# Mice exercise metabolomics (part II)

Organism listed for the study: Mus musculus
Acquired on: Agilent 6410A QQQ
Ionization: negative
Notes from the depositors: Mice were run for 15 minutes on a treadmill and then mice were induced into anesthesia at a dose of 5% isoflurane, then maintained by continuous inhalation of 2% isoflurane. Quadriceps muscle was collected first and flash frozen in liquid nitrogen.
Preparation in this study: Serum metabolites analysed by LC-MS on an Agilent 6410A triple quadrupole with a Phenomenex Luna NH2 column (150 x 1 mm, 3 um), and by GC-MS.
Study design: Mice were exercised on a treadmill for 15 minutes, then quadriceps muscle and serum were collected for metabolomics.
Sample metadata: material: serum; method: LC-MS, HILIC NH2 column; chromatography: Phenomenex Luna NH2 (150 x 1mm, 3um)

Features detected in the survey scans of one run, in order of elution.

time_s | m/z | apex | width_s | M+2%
50 | 248.047 | 1.9e3 | 23 | -
50 | 330.922 | 9.5e2 | 52 | -
51 | 199.172 | 1.0e3 | 80 | -
51 | 326.029 | 8.2e2 | 11 | -
51 | 316.071 | 6.8e2 | 9 | -
52 | 284.272 | 7.0e2 | 11 | -
52 | 330.980 | 6.9e2 | 5 | -
53 | 230.988 | 1.0e3 | 51 | -
53 | 287.912 | 7.1e2 | 17 | -
53 | 152.941 | 6.8e2 | 10 | -
54 | 263.058 | 1.4e3 | 12 | -
54 | 232.999 | 1.1e3 | 14 | -
55 | 258.926 | 1.2e3 | 10 | -
55 | 330.082 | 8.5e2 | 68 | -
55 | 281.249 | 7.4e2 | 25 | -
55 | 288.070 | 6.5e2 | 36 | -
56 | 121.032 | 7.5e2 | 37 | -
56 | 212.927 | 6.6e2 | 4 | -
57 | 330.976 | 9.0e2 | 27 | -
58 | 248.044 | 1.6e3 | 10 | -
58 | 316.065 | 1.0e3 | 22 | -
58 | 265.034 | 7.1e2 | 16 | -
58 | 277.054 | 6.5e2 | 22 | -
62 | 806.990 | 7.5e2 | 34 | -
62 | 162.842 | 7.1e2 | 21 | -
62 | 265.147 | 6.5e2 | 4 | -
63 | 233.926 | 8.8e2 | 21 | -
63 | 329.097 | 8.0e2 | 22 | -
64 | 241.218 | 8.8e2 | 38 | -
64 | 180.994 | 6.8e2 | 12 | -
66 | 208.074 | 1.8e3 | 26 | -
66 | 330.078 | 7.0e2 | 7 | -
67 | 177.043 | 8.3e2 | 18 | -
67 | 271.157 | 7.8e2 | 15 | -
67 | 326.028 | 7.3e2 | 17 | -
68 | 233.000 | 9.9e2 | 4 | -
68 | 271.087 | 8.8e2 | 56 | -
69 | 258.922 | 1.8e3 | 13 | -
69 | 176.983 | 6.7e2 | 10 | -
70 | 316.063 | 7.5e2 | 17 | -
